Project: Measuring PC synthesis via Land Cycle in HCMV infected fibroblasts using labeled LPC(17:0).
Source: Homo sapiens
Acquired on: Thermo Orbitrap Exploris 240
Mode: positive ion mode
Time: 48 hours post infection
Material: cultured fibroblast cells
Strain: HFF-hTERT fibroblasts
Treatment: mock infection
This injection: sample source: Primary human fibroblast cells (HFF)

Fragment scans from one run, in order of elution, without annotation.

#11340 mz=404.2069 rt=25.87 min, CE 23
142.1866 100, 169.2179 89, 175.9516 93, 228.9616 98, 259.7794 95

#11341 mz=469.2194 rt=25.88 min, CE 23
65.9482 27, 185.2377 28, 369.3430 26, 469.2212 100

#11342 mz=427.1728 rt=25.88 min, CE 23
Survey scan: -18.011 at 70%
108.9580 20, 157.8939 19, 203.1870 20, 207.2355 20, 296.8525 21, 427.1720 100

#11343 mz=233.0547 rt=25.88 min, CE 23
58.9660 15, 62.0722 17, 71.9601 18, 88.9783 16, 89.9958 18, 103.0113 16, 104.9563 19, 149.1360 14, 228.9688 74, 233.0545 100

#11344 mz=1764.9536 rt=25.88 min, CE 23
151.5264 91, 161.8754 92, 271.1765 94, 294.5136 100, 304.2464 88, 395.6968 89, 413.0255 89, 456.7731 92, 516.4256 98, 1632.8995 89

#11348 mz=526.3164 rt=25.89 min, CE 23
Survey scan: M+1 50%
142.0795 47, 202.0893 100, 282.9646 51, 291.7050 55, 354.8831 52, 421.0370 56, 520.8032 61

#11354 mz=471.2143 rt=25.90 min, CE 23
55.8964 12, 114.0520 10, 151.8647 11, 225.1578 11, 228.9725 32, 398.8957 10, 471.2150 100

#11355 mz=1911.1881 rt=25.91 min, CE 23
215.0610 73, 221.3866 73, 231.6331 78, 272.5596 100, 886.9609 92, 1026.6895 84, 1034.4349 77, 1170.7505 90, 1287.7269 91, 1599.4481 90

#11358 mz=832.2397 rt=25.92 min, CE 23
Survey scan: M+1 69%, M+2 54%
139.9046 7, 221.0857 10, 239.0956 15, 281.0502 11, 299.0623 24, 299.6983 7, 355.0699 100, 369.1226 7, 661.3305 8

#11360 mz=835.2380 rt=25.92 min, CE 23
125.8709 34, 202.0892 68, 228.9574 65, 228.9730 100, 356.0697 50, 635.7317 41, 788.4785 42

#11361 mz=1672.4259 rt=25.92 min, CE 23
228.9633 100, 260.7164 78, 386.8868 72, 581.0925 81, 591.1301 78, 638.0328 72, 838.8111 83, 985.0122 78, 1123.8596 82, 1494.5663 73

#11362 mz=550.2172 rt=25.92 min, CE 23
202.0658 100, 222.0849 46, 222.7713 40, 247.2031 48, 360.0857 48, 368.8605 55, 475.3171 43

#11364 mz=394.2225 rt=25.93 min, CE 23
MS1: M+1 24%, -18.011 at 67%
75.0733 60, 143.1132 64, 204.2508 62, 228.9661 100, 306.3604 70

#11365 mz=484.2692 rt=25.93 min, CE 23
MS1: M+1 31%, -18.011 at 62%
228.9648 32, 302.6851 27, 365.9980 28, 470.8519 25, 484.2741 100

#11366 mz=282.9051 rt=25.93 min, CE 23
92.0643 86, 153.8773 100, 206.9196 75

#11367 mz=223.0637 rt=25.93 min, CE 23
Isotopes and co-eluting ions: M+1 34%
96.9836 23, 152.9468 26, 223.0636 100

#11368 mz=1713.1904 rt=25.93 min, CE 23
159.5633 53, 202.0894 100, 241.9166 53, 325.2090 61, 464.0650 56, 488.2625 52, 818.9249 50, 1177.5011 61, 1420.7850 55, 1486.9198 60

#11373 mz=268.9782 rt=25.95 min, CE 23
61.2570 86, 66.0561 96, 67.4685 100, 96.2551 91, 189.1069 95, 222.5079 90

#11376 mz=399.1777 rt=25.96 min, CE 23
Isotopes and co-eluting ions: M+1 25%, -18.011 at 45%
52.4355 2, 68.4101 2, 77.4580 2, 98.4479 2, 122.8810 2, 142.6854 3, 228.9712 3, 399.1777 100

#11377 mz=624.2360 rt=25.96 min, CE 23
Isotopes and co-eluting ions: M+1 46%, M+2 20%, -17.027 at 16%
69.0614 95, 80.0537 100, 126.0680 82, 236.9571 94, 305.9741 90

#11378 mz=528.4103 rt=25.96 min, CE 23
185.1377 41, 202.0894 67, 209.0350 42, 228.9607 100, 269.9751 42, 339.3709 41, 427.4434 37, 479.7830 44, 491.3968 40

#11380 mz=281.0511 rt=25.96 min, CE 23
150.1900 27, 281.0514 100

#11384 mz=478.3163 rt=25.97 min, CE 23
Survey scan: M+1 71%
88.9781 100, 298.9604 74, 310.7673 70, 335.6652 56, 368.0293 53, 368.1777 56

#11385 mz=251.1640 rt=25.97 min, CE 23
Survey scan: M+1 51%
57.1142 20, 95.7115 26, 117.1828 21, 120.8072 24, 135.0805 49, 167.6043 24, 173.2722 20, 192.2744 21, 203.7160 21, 251.1643 100

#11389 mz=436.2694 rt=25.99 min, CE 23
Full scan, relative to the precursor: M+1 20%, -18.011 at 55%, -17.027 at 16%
88.8650 83, 105.0495 92, 149.0801 82, 155.8573 88, 187.1943 86, 294.9769 100, 313.7048 93, 332.1672 96

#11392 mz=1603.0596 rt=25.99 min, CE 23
162.9944 89, 178.2314 78, 224.2253 78, 239.5355 79, 449.7302 92, 522.7324 82, 542.5120 91, 663.3046 100, 1092.0692 97

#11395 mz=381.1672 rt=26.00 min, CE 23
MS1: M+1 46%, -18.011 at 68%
98.9158 6, 133.8511 8, 202.0894 12, 228.9671 7, 358.2426 7, 381.1671 100

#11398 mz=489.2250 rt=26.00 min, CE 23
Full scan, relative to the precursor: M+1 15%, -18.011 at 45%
83.0968 5, 190.7896 5, 229.0076 4, 293.1116 5, 441.2944 5, 489.2256 100

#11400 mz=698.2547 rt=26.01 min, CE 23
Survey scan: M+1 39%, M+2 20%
124.9819 61, 138.9710 54, 202.0895 100, 221.0846 62, 259.9872 62, 323.2243 58, 379.7863 57, 481.5524 50, 493.8580 51, 640.7715 51

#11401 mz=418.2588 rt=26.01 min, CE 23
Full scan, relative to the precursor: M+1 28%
52.0752 50, 67.0086 49, 72.0621 51, 172.1755 52, 176.9220 53, 202.0893 100, 225.8956 51, 226.0964 54, 323.7398 50

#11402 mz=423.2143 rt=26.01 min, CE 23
55.9378 6, 57.0811 6, 80.0476 5, 99.9899 5, 119.8573 6, 163.9809 6, 202.0893 10, 295.0164 6, 423.2137 100

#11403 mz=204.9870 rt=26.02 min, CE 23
58.9440 12, 88.9782 18, 89.1027 13, 151.9489 11, 202.0894 20, 204.9870 100

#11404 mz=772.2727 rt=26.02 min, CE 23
80.9480 90, 84.9246 78, 95.0443 68, 104.0698 81, 123.0310 88, 221.0856 100, 494.8685 77

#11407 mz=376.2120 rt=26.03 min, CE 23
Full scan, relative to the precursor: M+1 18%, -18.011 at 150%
56.9270 53, 58.9453 47, 88.9781 59, 100.0936 55, 105.0636 56, 191.0638 68, 198.9046 55, 202.0892 100, 258.2707 63

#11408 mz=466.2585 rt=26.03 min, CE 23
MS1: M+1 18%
53.9661 47, 64.0443 63, 65.9685 56, 98.0559 48, 126.0311 51, 192.2278 53, 202.0893 100, 228.9578 55, 302.0564 52, 394.7948 70

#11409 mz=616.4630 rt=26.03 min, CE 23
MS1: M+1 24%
96.9280 41, 130.9053 35, 193.0926 37, 202.0893 62, 228.9582 100, 228.9728 63, 272.8726 39, 278.0609 37, 363.1851 40, 589.9807 38

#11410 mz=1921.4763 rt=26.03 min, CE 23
239.4553 83, 681.1479 90, 689.1643 82, 790.6254 90, 918.4079 100, 1197.5922 89, 1787.3793 94

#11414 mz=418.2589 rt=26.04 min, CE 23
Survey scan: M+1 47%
52.3329 81, 63.2316 82, 70.2896 94, 71.8315 100, 73.4405 83, 104.7048 87, 106.3750 95, 154.3766 87, 228.9615 85, 296.4332 84

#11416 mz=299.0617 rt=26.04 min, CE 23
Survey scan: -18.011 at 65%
65.9232 82, 70.2268 74, 86.5040 80, 91.6071 89, 111.5534 77, 169.4590 78, 181.3771 72, 214.6152 95, 225.1273 100

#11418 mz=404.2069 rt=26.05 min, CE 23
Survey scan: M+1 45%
70.0030 44, 96.0665 55, 109.1342 49, 202.0894 100, 305.1011 52, 350.0453 44

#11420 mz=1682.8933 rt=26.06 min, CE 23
152.9118 32, 158.8145 28, 162.8330 30, 228.9695 100, 261.7559 32, 272.1033 32, 371.2720 27, 525.7606 30, 629.6299 32, 703.4114 34

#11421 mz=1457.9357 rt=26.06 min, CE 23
228.9585 100, 228.9741 76, 258.1980 30, 273.2660 30, 433.3371 39, 474.0575 32, 530.6039 37, 724.9868 39

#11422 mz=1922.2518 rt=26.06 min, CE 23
202.0774 100, 203.0821 17, 577.7122 17, 782.8221 16, 837.6356 16, 864.6650 16, 1163.6023 17, 1538.6993 16, 1762.6469 17, 1781.7229 17

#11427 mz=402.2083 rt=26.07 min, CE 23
112.0838 19, 120.8964 17, 202.0774 100, 203.0824 20, 221.9280 18, 223.2209 17, 228.9658 24, 260.7349 15, 261.7718 15, 359.7948 20

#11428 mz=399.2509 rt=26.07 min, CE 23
96.9057 20, 150.8286 21, 202.0777 100, 203.0822 32, 204.0388 22, 229.1676 24, 287.7460 24

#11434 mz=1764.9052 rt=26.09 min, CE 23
202.0771 100, 203.0816 23, 211.2819 24, 255.4501 21, 275.4241 20, 594.3827 22, 869.1229 24, 936.3984 21, 1101.4012 21, 1225.8052 24

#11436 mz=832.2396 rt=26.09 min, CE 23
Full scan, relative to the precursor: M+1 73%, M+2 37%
111.1216 8, 202.0782 35, 221.0847 14, 228.9641 8, 239.0948 8, 281.0514 10, 299.0619 22, 355.0702 100, 359.0291 13, 429.0891 11

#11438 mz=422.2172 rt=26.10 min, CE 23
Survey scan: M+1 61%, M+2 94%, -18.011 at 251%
58.9701 13, 58.9724 13, 65.8814 16, 108.0848 14, 186.1353 12, 202.0776 100, 232.7879 15, 284.1229 14, 299.7004 17, 313.9917 16

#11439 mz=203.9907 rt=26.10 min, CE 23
62.0267 15, 99.0674 18, 202.0778 84, 203.9905 100

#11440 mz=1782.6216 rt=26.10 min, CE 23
160.6579 79, 171.6447 80, 191.6246 87, 403.4703 84, 432.1958 91, 522.7120 72, 540.5430 100, 922.8552 86, 1096.8500 90

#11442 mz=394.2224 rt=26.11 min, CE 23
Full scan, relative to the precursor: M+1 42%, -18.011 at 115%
159.9484 89, 228.9611 100, 228.9747 98

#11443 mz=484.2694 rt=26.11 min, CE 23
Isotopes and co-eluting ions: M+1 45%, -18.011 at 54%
84.4212 29, 121.6497 23, 484.2750 100

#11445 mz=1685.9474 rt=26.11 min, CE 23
154.5435 91, 301.7477 94, 391.5981 98, 581.3239 94, 962.3913 99, 1041.8866 91, 1082.7456 95, 1389.7585 92, 1508.8625 98, 1595.6854 100

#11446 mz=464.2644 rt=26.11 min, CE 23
51.8995 88, 54.9720 93, 92.0863 100, 115.0111 98, 306.0747 89

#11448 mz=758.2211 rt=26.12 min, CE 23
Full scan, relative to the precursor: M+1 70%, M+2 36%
149.0452 12, 221.0848 14, 239.0956 14, 281.0512 36, 299.0616 100, 355.0699 44, 359.0285 35, 415.0364 40, 429.0890 59, 503.1068 57

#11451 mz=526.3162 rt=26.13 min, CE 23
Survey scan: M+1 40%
58.0481 92, 68.0190 82, 78.1141 97, 81.0730 92, 150.0021 100, 165.0797 94, 173.0931 91, 184.8986 99

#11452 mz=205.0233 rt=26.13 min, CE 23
50.0227 10, 58.0706 10, 88.9781 11, 124.8742 9, 127.1031 10, 205.0231 100

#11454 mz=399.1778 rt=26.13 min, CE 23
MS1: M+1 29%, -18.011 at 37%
122.0874 2, 170.9514 2, 174.0414 2, 211.1211 2, 228.9700 3, 337.0803 2, 399.1774 100

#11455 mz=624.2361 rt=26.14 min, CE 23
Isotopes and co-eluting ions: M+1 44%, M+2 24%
69.9383 76, 113.0466 87, 192.1834 93, 294.0832 88, 315.1608 82, 364.0588 89, 426.6705 88, 552.4878 100, 561.8679 80, 577.2499 82

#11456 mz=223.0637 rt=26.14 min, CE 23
59.0130 20, 79.9573 20, 223.0636 100

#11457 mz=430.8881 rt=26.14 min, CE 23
143.1100 49, 360.0288 100, 361.0279 95

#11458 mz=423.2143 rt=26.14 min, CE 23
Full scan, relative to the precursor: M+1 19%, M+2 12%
50.5687 85, 58.6950 100, 81.5749 86, 87.7785 87, 88.5414 80, 233.0578 99, 279.1548 88, 291.8739 84

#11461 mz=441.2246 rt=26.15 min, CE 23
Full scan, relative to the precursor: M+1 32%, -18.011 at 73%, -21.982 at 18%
59.0332 3, 62.9501 3, 107.8452 3, 132.0578 3, 159.9632 3, 294.2625 3, 441.2239 100

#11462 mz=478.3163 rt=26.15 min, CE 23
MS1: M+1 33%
126.2220 56, 126.4546 52, 163.7364 60, 169.2008 48, 181.2085 47, 202.0895 100

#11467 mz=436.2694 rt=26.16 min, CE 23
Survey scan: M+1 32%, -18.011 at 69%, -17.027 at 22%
55.0001 100, 62.4206 79, 65.5078 89, 74.1706 93, 74.4906 84, 78.0746 85, 80.3905 81, 124.2340 86, 275.4949 95, 353.0730 79

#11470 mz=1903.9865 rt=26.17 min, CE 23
164.4763 66, 184.4921 61, 185.4898 63, 202.0892 100, 294.1513 61, 379.9766 79, 447.3616 71, 522.8911 82, 564.1360 72, 1177.3130 70

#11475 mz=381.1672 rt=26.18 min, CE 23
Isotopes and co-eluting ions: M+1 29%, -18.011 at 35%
160.8120 5, 175.0604 5, 228.9617 13, 248.2115 6, 381.1675 100

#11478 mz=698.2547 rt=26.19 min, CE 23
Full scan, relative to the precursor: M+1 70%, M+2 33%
104.8858 62, 107.9669 68, 135.0186 52, 202.0893 100, 286.1384 52, 369.1230 72, 533.7091 54

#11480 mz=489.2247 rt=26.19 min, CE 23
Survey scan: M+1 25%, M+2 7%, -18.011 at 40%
56.9751 5, 75.0696 6, 199.1630 5, 202.0894 10, 228.9653 27, 232.0443 6, 255.8215 5, 275.8477 5, 287.0958 6, 489.2253 100

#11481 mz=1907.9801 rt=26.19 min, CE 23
200.3645 61, 202.0891 100, 275.1658 61, 375.9857 63, 458.1009 64, 620.7823 63, 671.4079 61, 821.7883 59, 1226.2139 60, 1266.7550 61

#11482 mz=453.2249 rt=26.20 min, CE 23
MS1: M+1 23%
119.9266 26, 225.9977 27, 321.8769 25, 336.8800 24, 453.2237 100

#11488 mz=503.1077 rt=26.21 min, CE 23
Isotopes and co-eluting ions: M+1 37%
149.0451 51, 174.8414 35, 254.0110 32, 255.3040 28, 281.0514 64, 299.0620 93, 415.0374 100, 436.7487 28, 461.3191 31, 483.1205 27

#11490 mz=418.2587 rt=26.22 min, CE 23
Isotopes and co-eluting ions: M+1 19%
60.2696 73, 72.4804 75, 84.4870 93, 87.3108 89, 138.5067 76, 156.1301 100, 162.1867 75, 167.3417 82, 167.6812 72, 306.3613 80

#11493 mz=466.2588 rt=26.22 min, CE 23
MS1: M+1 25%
172.0848 91, 197.9911 100, 321.9075 84, 367.2121 91, 392.2784 92

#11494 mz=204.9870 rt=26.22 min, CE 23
88.9781 18, 89.0785 10, 195.0078 11, 204.9868 100

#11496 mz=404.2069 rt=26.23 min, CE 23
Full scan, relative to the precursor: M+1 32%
50.2361 98, 58.2519 94, 67.4558 87, 81.5417 88, 112.0318 100, 123.8035 89, 154.6300 85, 195.6836 90, 213.0700 94, 243.0159 92

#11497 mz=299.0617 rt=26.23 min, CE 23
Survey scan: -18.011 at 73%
71.0403 32, 79.8992 34, 143.0584 27, 191.1376 33, 202.0894 58, 225.1278 100, 228.9641 36, 299.0620 38

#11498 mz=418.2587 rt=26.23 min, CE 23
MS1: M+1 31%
52.9784 77, 79.0654 91, 172.0314 82, 216.0067 85, 216.9997 100, 304.3295 83

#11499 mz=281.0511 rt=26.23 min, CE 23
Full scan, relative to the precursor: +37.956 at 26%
54.0203 60, 61.0671 55, 208.2174 46, 228.9662 100, 232.9987 56, 281.0503 81

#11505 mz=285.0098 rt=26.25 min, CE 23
202.0893 48, 228.9612 100

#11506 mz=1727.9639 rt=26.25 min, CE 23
202.0892 100, 219.8326 48, 308.0185 46, 319.4933 46, 517.3057 56, 521.9174 52, 652.9365 50, 705.4784 63, 1001.1470 48, 1325.2367 57

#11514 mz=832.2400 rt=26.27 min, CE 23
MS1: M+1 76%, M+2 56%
166.9859 11, 221.0844 16, 228.9660 16, 250.0592 11, 281.0505 21, 299.0611 46, 355.0700 100, 423.3732 12, 468.8316 11, 539.8541 11

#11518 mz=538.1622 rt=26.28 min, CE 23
101.0066 74, 132.9667 100, 300.8343 91, 400.7165 80

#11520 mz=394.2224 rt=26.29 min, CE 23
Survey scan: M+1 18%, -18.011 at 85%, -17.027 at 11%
79.0865 77, 88.9027 71, 135.0202 69, 161.0557 67, 161.1026 66, 161.9798 71, 176.8248 73, 196.9803 72, 228.9642 75, 377.9433 100

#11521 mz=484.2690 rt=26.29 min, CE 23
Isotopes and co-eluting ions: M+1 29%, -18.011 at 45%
59.0188 19, 68.0319 26, 69.9235 26, 72.9890 21, 215.1962 28, 228.9635 22, 242.9111 24, 484.2737 100

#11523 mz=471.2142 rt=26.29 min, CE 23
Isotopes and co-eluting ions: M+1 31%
66.9615 9, 89.9961 10, 132.0449 10, 334.9465 11, 344.2738 10, 432.2333 11, 438.1168 9, 471.2134 100

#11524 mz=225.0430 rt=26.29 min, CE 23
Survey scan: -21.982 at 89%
118.8335 22, 145.1858 19, 173.1168 23, 208.0806 21, 212.1520 21, 225.0432 100

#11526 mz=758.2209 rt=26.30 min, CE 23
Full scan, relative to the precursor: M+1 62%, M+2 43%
149.0450 12, 239.0956 20, 281.0510 35, 299.0615 100, 341.0181 14, 355.0701 40, 359.0282 34, 415.0373 40, 429.0884 63, 503.1071 49

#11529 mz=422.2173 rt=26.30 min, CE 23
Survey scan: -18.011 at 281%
131.9882 66, 134.0264 62, 141.9825 66, 194.2031 65, 228.9624 100, 328.2808 50, 387.3231 66

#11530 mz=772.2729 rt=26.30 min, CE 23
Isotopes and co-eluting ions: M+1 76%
101.2087 78, 148.2804 84, 188.6919 85, 214.0634 100, 224.0944 81, 354.3981 78

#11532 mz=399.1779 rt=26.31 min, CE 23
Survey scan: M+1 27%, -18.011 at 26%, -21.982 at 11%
50.9872 1, 84.0826 1, 85.9256 1, 121.1197 1, 141.0123 1, 154.1901 1, 198.0644 1, 222.7514 1, 228.9690 2, 399.1776 100

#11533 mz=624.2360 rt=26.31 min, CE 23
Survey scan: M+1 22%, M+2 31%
114.8446 60, 146.1802 55, 228.9683 100, 322.8631 71, 482.8213 72

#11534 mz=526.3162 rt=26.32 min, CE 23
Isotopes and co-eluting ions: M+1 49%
55.9180 94, 127.9838 91, 133.0563 85, 151.0186 92, 297.8348 87, 351.9768 91, 481.2068 86, 490.0616 100

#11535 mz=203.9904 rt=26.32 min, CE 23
75.0158 16, 95.9592 16, 113.0381 15, 203.9905 100

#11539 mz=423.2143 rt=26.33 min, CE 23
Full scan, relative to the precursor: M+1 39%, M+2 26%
69.9806 4, 71.9237 5, 94.1165 4, 202.0780 26, 204.0394 4, 246.0603 4, 248.0362 4, 286.8759 4, 327.3536 4, 423.2142 100

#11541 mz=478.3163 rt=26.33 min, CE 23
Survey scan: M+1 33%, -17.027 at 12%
55.9397 13, 64.9778 13, 128.0418 14, 202.0777 100, 228.9707 18, 380.0196 18, 476.0462 15

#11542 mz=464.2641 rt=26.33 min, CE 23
77.0403 19, 79.9665 19, 80.0666 19, 202.0779 100

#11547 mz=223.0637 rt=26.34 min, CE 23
60.9393 15, 128.9835 17, 134.1617 14, 192.8116 14, 196.0889 14, 202.0781 78, 223.0633 100

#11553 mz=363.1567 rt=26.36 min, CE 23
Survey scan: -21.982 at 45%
122.1661 12, 199.0928 11, 202.0784 66, 228.9668 18, 257.9465 11, 296.0389 12, 363.1569 100

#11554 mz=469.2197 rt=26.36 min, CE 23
63.0618 13, 202.0781 63, 249.9145 13, 469.2203 100
